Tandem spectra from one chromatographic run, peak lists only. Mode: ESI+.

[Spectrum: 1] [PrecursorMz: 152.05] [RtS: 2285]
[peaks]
58.0662 | 30; 59.0740 | 41; 152.0477 | 100
END

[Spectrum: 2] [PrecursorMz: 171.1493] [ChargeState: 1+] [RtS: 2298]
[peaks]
72.0454 | 42; 83.0865 | 6; 89.0718 | 100; 114.0184 | 4; 171.1496 | 92
END

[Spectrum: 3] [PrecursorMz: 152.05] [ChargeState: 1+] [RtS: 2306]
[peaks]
55.9508 | 2; 58.0662 | 24; 59.0740 | 29; 152.0475 | 100
END

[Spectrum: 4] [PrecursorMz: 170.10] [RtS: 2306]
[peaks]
72.0453 | 17; 83.0863 | 4; 89.0717 | 48; 92.0504 | 5; 170.0968 | 100
END

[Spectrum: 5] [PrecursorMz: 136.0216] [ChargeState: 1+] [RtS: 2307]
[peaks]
81.0709 | 6; 91.0552 | 6; 95.0864 | 12; 107.0863 | 9; 136.0222 | 100
END

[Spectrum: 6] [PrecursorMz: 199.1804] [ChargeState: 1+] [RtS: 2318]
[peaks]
69.0711 | 36; 74.0973 | 100; 100.0764 | 33; 111.1176 | 31; 199.1809 | 31
END

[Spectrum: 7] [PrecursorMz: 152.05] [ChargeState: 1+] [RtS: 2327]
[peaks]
58.0661 | 25; 59.0740 | 34; 97.0652 | 4; 107.0858 | 4; 152.0476 | 100
END

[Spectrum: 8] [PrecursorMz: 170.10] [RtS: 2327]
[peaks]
72.0453 | 23; 83.0864 | 5; 89.0717 | 68; 93.0583 | 5; 170.0965 | 100
END

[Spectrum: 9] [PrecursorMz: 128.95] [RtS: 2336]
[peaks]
55.0552 | 11; 62.9827 | 29; 69.0709 | 5; 84.0449 | 6; 128.9539 | 100
END

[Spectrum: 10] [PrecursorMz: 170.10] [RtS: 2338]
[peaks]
59.0910 | 4; 72.0454 | 27; 89.0716 | 44; 92.0509 | 6; 170.0965 | 100
END

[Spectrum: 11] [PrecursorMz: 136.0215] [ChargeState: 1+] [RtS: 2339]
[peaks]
81.0707 | 7; 93.0704 | 8; 94.9682 | 6; 95.0862 | 8; 107.0860 | 10
136.0220 | 100
END

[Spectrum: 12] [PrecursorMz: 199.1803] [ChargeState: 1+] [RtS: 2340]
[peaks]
60.0818 | 4; 69.0708 | 16; 74.0973 | 100; 95.0610 | 5; 100.0765 | 27
111.1175 | 19; 199.1808 | 31
END

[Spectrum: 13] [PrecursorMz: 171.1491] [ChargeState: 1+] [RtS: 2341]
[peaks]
72.0453 | 48; 89.0717 | 100; 114.9621 | 4; 171.1497 | 92
END

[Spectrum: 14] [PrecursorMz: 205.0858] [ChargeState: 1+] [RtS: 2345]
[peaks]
57.0709 | 13; 116.0539 | 10; 140.0419 | 6; 149.0236 | 100
END

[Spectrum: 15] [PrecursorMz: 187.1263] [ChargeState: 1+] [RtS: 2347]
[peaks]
73.9023 | 4; 83.0863 | 15; 88.0223 | 100; 130.9393 | 5; 187.1264 | 50
END

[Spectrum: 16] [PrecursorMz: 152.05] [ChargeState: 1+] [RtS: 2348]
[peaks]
58.0661 | 20; 59.0739 | 34; 69.9691 | 2; 70.1021 | 2; 126.0648 | 3
152.0476 | 100
END

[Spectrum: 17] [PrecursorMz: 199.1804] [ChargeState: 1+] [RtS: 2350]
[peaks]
69.0709 | 15; 74.0972 | 100; 100.0763 | 23; 111.1173 | 27; 117.1029 | 5
119.0097 | 5; 151.1458 | 4; 199.1809 | 32
END

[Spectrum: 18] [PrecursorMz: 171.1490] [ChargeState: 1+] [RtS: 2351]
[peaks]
72.0453 | 49; 83.0865 | 6; 89.0717 | 90; 108.1008 | 4; 171.1496 | 100
END

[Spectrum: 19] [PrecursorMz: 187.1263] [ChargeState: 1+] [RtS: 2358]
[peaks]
57.0711 | 4; 83.0864 | 10; 88.0222 | 100; 164.0705 | 4; 187.1266 | 54
END

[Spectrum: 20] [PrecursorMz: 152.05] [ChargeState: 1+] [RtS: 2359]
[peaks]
58.0661 | 20; 59.0739 | 24; 79.0263 | 3; 152.0476 | 100
END

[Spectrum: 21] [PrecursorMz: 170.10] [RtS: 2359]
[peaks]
54.0719 | 4; 72.0453 | 27; 89.0716 | 71; 93.0583 | 6; 170.0968 | 100
END

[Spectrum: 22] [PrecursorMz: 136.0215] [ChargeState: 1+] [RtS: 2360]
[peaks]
81.0707 | 11; 85.9876 | 5; 93.0703 | 9; 94.9680 | 4; 95.0860 | 6
107.0857 | 6; 136.0219 | 100
END

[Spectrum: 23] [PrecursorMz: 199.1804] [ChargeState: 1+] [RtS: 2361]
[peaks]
51.8995 | 3; 69.0708 | 23; 70.1015 | 4; 72.0455 | 4; 74.0973 | 100
100.0765 | 21; 111.1174 | 20; 199.1811 | 22
END

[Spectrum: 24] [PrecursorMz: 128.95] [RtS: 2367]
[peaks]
55.0553 | 11; 62.9827 | 28; 128.9539 | 100
END

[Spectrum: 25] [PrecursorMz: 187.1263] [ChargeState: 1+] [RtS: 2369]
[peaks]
83.0863 | 15; 88.0224 | 100; 154.0289 | 4; 187.1267 | 53
END

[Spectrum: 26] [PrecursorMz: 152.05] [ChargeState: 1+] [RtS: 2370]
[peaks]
58.0662 | 20; 59.0740 | 28; 63.9861 | 2; 134.0601 | 4; 152.0476 | 100
END

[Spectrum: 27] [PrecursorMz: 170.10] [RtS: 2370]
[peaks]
72.0452 | 18; 89.0717 | 54; 90.9237 | 3; 94.0027 | 4; 170.0967 | 100
END

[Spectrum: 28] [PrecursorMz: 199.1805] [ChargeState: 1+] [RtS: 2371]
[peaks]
69.0708 | 20; 70.0293 | 4; 74.0974 | 100; 83.0863 | 4; 100.0766 | 29
111.1175 | 25; 137.1794 | 4; 199.1821 | 36
END

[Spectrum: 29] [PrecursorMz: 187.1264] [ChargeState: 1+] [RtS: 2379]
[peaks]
83.0865 | 21; 86.0409 | 4; 88.0224 | 100; 113.9578 | 3; 187.1268 | 49
END

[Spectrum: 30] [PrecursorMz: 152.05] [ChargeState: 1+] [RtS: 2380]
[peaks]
58.0663 | 23; 59.0740 | 27; 120.0926 | 3; 152.0477 | 100
END

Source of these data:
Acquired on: Q Exactive
Preparation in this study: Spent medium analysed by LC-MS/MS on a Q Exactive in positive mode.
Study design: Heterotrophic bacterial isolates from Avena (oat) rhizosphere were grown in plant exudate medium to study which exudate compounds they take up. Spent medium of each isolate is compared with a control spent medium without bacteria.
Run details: method: Q Exactive, positive mode, LC-MS/MS; run type: medium control; treatment: no bacteria (control); material: spent medium
Title: Avena isolates exudates uptake
MassIVE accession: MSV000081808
